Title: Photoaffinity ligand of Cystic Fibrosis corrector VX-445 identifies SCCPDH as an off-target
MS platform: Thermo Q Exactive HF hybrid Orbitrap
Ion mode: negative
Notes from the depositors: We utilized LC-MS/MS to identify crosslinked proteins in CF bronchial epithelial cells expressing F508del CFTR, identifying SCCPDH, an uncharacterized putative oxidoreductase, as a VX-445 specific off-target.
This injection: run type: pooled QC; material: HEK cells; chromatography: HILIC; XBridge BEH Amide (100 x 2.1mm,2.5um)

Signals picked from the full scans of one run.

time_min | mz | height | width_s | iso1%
16.77 | 134.047 | 6.5e4 | 1 | -
16.77 | 136.862 | 4.9e4 | 743 | -
16.78 | 112.985 | 2.2e5 | 2 | -
16.79 | 90.010 | 5.9e4 | 2 | -
16.79 | 95.025 | 3.7e4 | 33 | -
16.79 | 134.865 | 6.2e4 | 278 | -
16.79 | 180.973 | 5.3e4 | 118 | -
16.80 | 134.047 | 6.5e4 | 3 | -
16.81 | 90.010 | 5.8e4 | 4 | 6
16.84 | 134.046 | 6.5e4 | 3 | -
16.84 | 112.985 | 2.4e5 | 7 | -
16.84 | 89.024 | 2.0e5 | 7 | -
16.85 | 174.956 | 2.2e5 | 3 | -
16.85 | 190.928 | 7.0e4 | 11 | -
16.86 | 146.965 | 6.8e4 | 4 | -
16.87 | 134.864 | 8.2e4 | 564 | -
16.87 | 107.025 | 6.1e4 | 6 | -
16.87 | 109.040 | 4.5e4 | 14 | -
16.87 | 106.041 | 7.7e4 | 8 | -
16.90 | 146.965 | 6.2e4 | 2 | -
16.91 | 146.965 | 6.8e4 | 3 | -
16.92 | 112.985 | 2.3e5 | 1 | -
16.93 | 174.956 | 2.3e5 | 2 | -
16.93 | 132.867 | 1.5e5 | 5 | -
16.94 | 106.041 | 6.6e4 | 2 | -
16.94 | 191.019 | 7.4e4 | 5 | -
16.95 | 112.985 | 2.2e5 | 5 | -
16.96 | 134.046 | 6.6e4 | 3 | -
16.97 | 134.046 | 6.6e4 | 2 | -
16.98 | 146.965 | 6.8e4 | 4 | -
16.98 | 89.024 | 1.6e5 | 4 | -
17.00 | 146.960 | 2.5e4 | 198 | -
17.01 | 90.010 | 5.5e4 | 7 | -
17.02 | 112.985 | 2.4e5 | 2 | -
17.02 | 174.956 | 2.4e5 | 7 | -
17.02 | 106.041 | 7.8e4 | 5 | -
17.03 | 89.024 | 1.6e5 | 1 | -
17.05 | 146.965 | 6.7e4 | 3 | -
17.07 | 78.959 | 9.5e4 | 14 | -
17.07 | 134.046 | 6.2e4 | 9 | -
